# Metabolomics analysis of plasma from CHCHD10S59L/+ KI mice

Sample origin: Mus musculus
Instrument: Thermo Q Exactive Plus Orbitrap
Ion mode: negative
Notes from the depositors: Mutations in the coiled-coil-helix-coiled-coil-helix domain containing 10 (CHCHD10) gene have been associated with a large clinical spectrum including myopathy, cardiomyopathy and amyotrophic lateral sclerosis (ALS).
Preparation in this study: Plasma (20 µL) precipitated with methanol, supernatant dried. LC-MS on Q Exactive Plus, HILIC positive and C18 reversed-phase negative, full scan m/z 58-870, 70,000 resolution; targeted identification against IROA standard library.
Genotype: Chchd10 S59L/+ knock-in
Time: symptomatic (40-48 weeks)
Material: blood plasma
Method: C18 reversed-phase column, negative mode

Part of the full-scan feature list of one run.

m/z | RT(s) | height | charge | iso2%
179.034 | 585 | 2.2e5 | - | -
141.091 | 585 | 1.9e5 | - | -
271.131 | 585 | 1.6e5 | - | -
187.007 | 586 | 1.0e6 | 1 | -
258.135 | 586 | 4.5e5 | 1 | -
452.278 | 586 | 1.5e5 | - | -
75.007 | 586 | 5.2e5 | - | -
244.156 | 586 | 1.6e5 | - | -
353.209 | 587 | 3.4e5 | 1 | -
239.903 | 587 | 1.6e5 | - | -
154.022 | 587 | 4.1e5 | - | -
165.978 | 587 | 2.7e5 | - | -
118.926 | 588 | 3.6e5 | - | -
226.145 | 588 | 2.3e5 | - | -
135.008 | 588 | 2.2e5 | - | -
348.052 | 588 | 1.6e5 | - | -
257.140 | 588 | 1.5e5 | - | -
255.124 | 588 | 1.0e6 | 1 | -
259.119 | 588 | 7.3e5 | 1 | -
307.078 | 588 | 3.8e5 | - | -
301.061 | 588 | 2.9e5 | - | -
162.055 | 588 | 6.3e5 | - | -
271.117 | 588 | 6.3e5 | - | -
213.074 | 588 | 3.1e5 | - | -
281.101 | 588 | 1.6e5 | - | -
369.048 | 589 | 1.5e5 | - | -
339.104 | 589 | 2.2e5 | - | -
203.129 | 589 | 6.7e5 | 1 | -
469.165 | 589 | 1.0e6 | 1 | 6
295.167 | 589 | 4.2e5 | 1 | -
373.190 | 589 | 3.4e5 | 1 | 34
280.117 | 589 | 1.8e5 | - | -
285.146 | 590 | 1.5e5 | - | -
109.028 | 590 | 2.8e5 | - | -
152.034 | 590 | 2.7e5 | - | -
460.213 | 591 | 5.4e5 | 1 | -
336.144 | 591 | 3.4e5 | 1 | -
222.080 | 591 | 9.9e5 | 1 | -
265.106 | 591 | 7.8e5 | 1 | -
295.203 | 591 | 2.1e5 | - | -
167.107 | 591 | 1.8e5 | - | -
279.085 | 591 | 1.7e5 | - | -
194.045 | 592 | 6.0e5 | - | -
114.933 | 592 | 5.9e5 | - | -
211.097 | 592 | 8.3e5 | 1 | -
331.180 | 592 | 3.8e5 | 1 | 33
427.155 | 592 | 3.7e5 | 1 | -
177.055 | 592 | 1.7e5 | - | -
381.108 | 592 | 4.8e5 | 1 | -
426.204 | 592 | 4.0e5 | 1 | -
173.118 | 593 | 7.0e5 | 1 | -
372.193 | 593 | 3.2e5 | - | -
277.106 | 593 | 1.8e5 | - | -
253.051 | 594 | 3.1e5 | - | -
253.016 | 594 | 1.6e5 | - | -
242.140 | 594 | 3.1e5 | - | -
337.214 | 594 | 1.8e5 | - | -
460.319 | 594 | 1.7e5 | 1 | -
178.050 | 594 | 8.5e5 | - | -
473.197 | 594 | 2.9e5 | 1 | -
377.222 | 594 | 2.0e5 | 1 | 34
227.129 | 595 | 4.6e5 | 1 | -
246.039 | 595 | 1.7e5 | - | -
238.109 | 595 | 1.7e5 | - | -
308.112 | 595 | 8.2e5 | 1 | -
117.918 | 595 | 5.8e5 | - | -
200.129 | 595 | 2.1e5 | - | -
376.099 | 595 | 2.1e5 | 1 | -
196.134 | 595 | 1.5e5 | - | -
297.135 | 595 | 4.7e5 | 1 | -
269.151 | 596 | 1.5e5 | - | -
296.149 | 596 | 2.1e5 | 1 | -
118.926 | 597 | 3.3e5 | - | -
375.120 | 597 | 1.7e5 | - | -
189.113 | 597 | 3.4e5 | - | -
299.198 | 597 | 8.8e5 | 1 | -
215.092 | 597 | 5.7e5 | - | -
245.103 | 597 | 4.6e5 | 1 | -
155.071 | 598 | 3.2e5 | - | -
280.117 | 598 | 2.8e5 | - | -
399.118 | 598 | 1.6e5 | - | -
245.140 | 598 | 1.6e5 | - | -
168.139 | 598 | 1.6e5 | - | -
253.070 | 598 | 7.4e5 | 1 | -
341.209 | 598 | 6.7e5 | - | -
331.131 | 598 | 5.2e5 | 1 | -
153.055 | 598 | 4.4e5 | 1 | -
141.091 | 598 | 1.7e5 | - | -
321.057 | 598 | 1.8e5 | - | -
257.140 | 599 | 4.1e5 | - | -
357.240 | 599 | 2.7e5 | 1 | -
397.149 | 599 | 1.7e5 | - | -
375.167 | 599 | 6.9e5 | 1 | -
157.086 | 599 | 1.6e5 | - | -
340.138 | 599 | 2.2e5 | - | -
371.219 | 599 | 3.2e5 | - | -
271.119 | 599 | 2.0e5 | - | -
395.256 | 601 | 9.7e5 | 1 | -
333.183 | 601 | 3.7e5 | - | -
357.204 | 601 | 1.7e5 | - | -
225.113 | 602 | 9.1e5 | 1 | -
360.240 | 602 | 3.1e5 | - | -
231.124 | 603 | 3.8e5 | 1 | -
118.926 | 603 | 3.3e5 | - | -
350.120 | 604 | 5.8e5 | 1 | -
236.127 | 604 | 2.6e5 | - | -
475.183 | 604 | 2.2e5 | 1 | -
314.071 | 604 | 2.2e5 | - | -
418.108 | 604 | 2.2e5 | - | -
272.104 | 604 | 2.1e5 | - | -
344.103 | 604 | 2.0e5 | - | -
298.098 | 604 | 1.7e5 | - | -
114.933 | 604 | 6.3e5 | - | -
199.097 | 604 | 5.6e5 | 1 | -
246.039 | 604 | 2.3e5 | - | -
155.107 | 604 | 2.1e5 | - | -
197.118 | 604 | 1.9e5 | - | -
446.303 | 604 | 1.6e5 | - | -
442.092 | 604 | 2.6e5 | - | -
169.086 | 604 | 1.6e5 | - | -
216.150 | 604 | 1.6e5 | - | -
221.079 | 604 | 1.6e5 | - | -
385.235 | 605 | 7.2e5 | 1 | 6
227.090 | 605 | 6.2e5 | 1 | -
275.151 | 605 | 5.0e5 | - | -
118.926 | 605 | 3.1e5 | - | -
373.188 | 605 | 1.6e5 | - | -
417.262 | 606 | 2.6e5 | - | -
245.103 | 606 | 5.0e5 | 1 | -
325.177 | 606 | 1.7e5 | - | -
173.118 | 606 | 1.8e5 | - | -
198.059 | 606 | 1.5e5 | - | -
117.918 | 607 | 5.5e5 | - | -
285.135 | 607 | 7.3e5 | 1 | -
441.171 | 607 | 2.0e5 | 1 | -
345.196 | 607 | 1.7e5 | 1 | -
307.117 | 607 | 2.0e5 | - | -
259.119 | 607 | 3.8e5 | - | -
257.140 | 608 | 5.3e5 | 1 | -
229.108 | 608 | 4.5e5 | 1 | -
405.204 | 608 | 1.9e5 | - | -
286.167 | 608 | 1.8e5 | - | -
270.172 | 609 | 3.6e5 | 1 | -
253.070 | 609 | 2.1e5 | - | -
157.011 | 609 | 2.8e5 | - | -
282.172 | 609 | 2.0e5 | 1 | -
244.156 | 609 | 1.8e5 | - | -
251.129 | 609 | 1.6e5 | - | -
185.081 | 611 | 2.4e5 | - | -
428.227 | 611 | 1.9e5 | - | -
313.120 | 611 | 3.1e5 | 1 | -
221.058 | 611 | 2.5e5 | - | -
311.151 | 611 | 2.3e5 | 1 | -
146.960 | 612 | 5.3e5 | - | -
321.183 | 612 | 3.0e5 | 1 | -
305.151 | 612 | 2.0e5 | - | -
259.029 | 612 | 2.5e5 | - | -
263.091 | 612 | 1.8e5 | - | -
349.178 | 613 | 2.7e5 | 1 | -
245.140 | 613 | 6.1e5 | - | -
291.122 | 613 | 5.6e5 | 1 | -
325.214 | 613 | 3.8e5 | 1 | -
211.097 | 613 | 2.0e5 | - | -
117.918 | 613 | 6.8e5 | - | -
239.090 | 614 | 3.6e5 | - | -
259.155 | 614 | 2.7e5 | 1 | -
444.218 | 614 | 7.1e5 | 1 | -
414.097 | 614 | 7.5e5 | 1 | 34
132.922 | 614 | 6.1e5 | - | -
285.135 | 615 | 5.9e5 | 1 | -
288.161 | 615 | 1.7e5 | - | -
307.117 | 615 | 1.5e5 | - | -
227.129 | 615 | 5.8e5 | 1 | -
118.926 | 616 | 3.8e5 | - | -
295.117 | 616 | 3.4e5 | - | -
362.120 | 617 | 9.7e5 | 1 | -
356.103 | 617 | 4.2e5 | 1 | -
353.054 | 617 | 3.8e5 | - | -
450.248 | 617 | 3.1e5 | 1 | -
310.098 | 617 | 2.5e5 | - | -
536.371 | 617 | 2.1e5 | - | -
424.091 | 617 | 2.1e5 | - | -
168.989 | 617 | 1.6e5 | - | -
372.214 | 617 | 4.6e5 | 1 | -
313.178 | 617 | 4.3e5 | - | -
326.071 | 617 | 4.2e5 | - | -
248.127 | 617 | 3.9e5 | 1 | -
423.212 | 617 | 3.7e5 | 1 | -
284.104 | 617 | 3.2e5 | - | -
430.108 | 617 | 3.1e5 | 1 | -
472.230 | 617 | 2.6e5 | 1 | -
447.199 | 617 | 2.4e5 | - | -
425.217 | 617 | 2.1e5 | - | -
281.054 | 617 | 1.5e5 | - | -
346.036 | 617 | 1.5e5 | - | -
117.918 | 618 | 7.8e5 | - | -
313.120 | 618 | 6.9e5 | 1 | -
183.102 | 618 | 6.7e5 | 1 | -
359.071 | 618 | 5.5e5 | 1 | -
139.112 | 618 | 5.1e5 | 1 | -
